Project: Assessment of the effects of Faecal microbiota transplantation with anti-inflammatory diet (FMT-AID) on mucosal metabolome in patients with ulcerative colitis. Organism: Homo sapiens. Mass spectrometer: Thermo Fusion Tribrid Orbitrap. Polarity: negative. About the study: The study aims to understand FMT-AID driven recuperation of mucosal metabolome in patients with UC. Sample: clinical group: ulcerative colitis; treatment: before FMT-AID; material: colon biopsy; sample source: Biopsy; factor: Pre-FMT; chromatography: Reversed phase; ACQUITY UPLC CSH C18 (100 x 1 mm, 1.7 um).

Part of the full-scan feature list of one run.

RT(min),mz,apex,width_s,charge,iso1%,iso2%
2.12,540.0444,5.1e4,13,-,-,-
2.12,331.0791,4.2e4,14,-,-,-
2.12,191.0249,4.2e4,32,-,-,-
2.12,191.0238,3.8e4,29,-,-,-
2.12,279.0484,3.5e4,11,-,-,-
2.12,275.0528,3.4e4,14,-,-,-
2.12,495.1186,3.0e4,11,-,-,-
2.12,333.0581,2.4e4,13,-,-,-
2.12,383.9913,2.2e4,9,-,-,-
2.12,333.0322,2.0e4,13,-,-,-
2.12,329.0218,2.0e4,13,-,-,-
2.12,335.0738,1.8e4,11,-,-,-
2.12,390.9937,1.7e4,9,-,-,-
2.12,357.0434,1.5e4,7,-,-,-
2.12,124.0404,1.4e4,13,-,-,-
2.12,76.5150,1.4e4,9,-,-,-
2.15,387.9856,2.5e5,14,1,9,-
2.15,357.0560,1.5e5,14,-,-,-
2.15,369.0617,9.8e4,14,-,-,-
2.15,110.0247,9.4e4,14,-,-,-
2.15,259.0076,7.8e4,34,-,-,-
2.15,129.9362,7.5e4,22,-,-,-
2.15,269.0591,7.4e4,13,-,-,-
2.15,243.0720,4.4e4,13,-,-,-
2.15,140.0352,4.3e4,16,-,-,-
2.15,126.9049,3.7e4,91,-,-,-
2.15,404.9757,3.4e4,14,-,-,-
2.15,289.0809,3.3e4,11,-,-,-
2.15,488.0017,3.3e4,13,-,-,-
2.15,344.9881,3.1e4,14,-,-,-
2.15,306.0718,2.9e4,13,-,-,-
2.15,437.9682,2.7e4,11,-,-,-
2.15,328.0406,2.5e4,11,-,-,-
2.15,259.0576,2.5e4,13,-,-,-
2.15,509.9837,2.2e4,11,-,-,-
2.18,75.0086,1.9e5,138,-,-,-
2.18,379.0379,1.0e5,14,-,-,-
2.18,213.0018,5.9e4,42,-,-,-
2.18,245.9470,5.7e4,48,-,-,-
2.18,280.9895,4.4e4,35,-,-,-
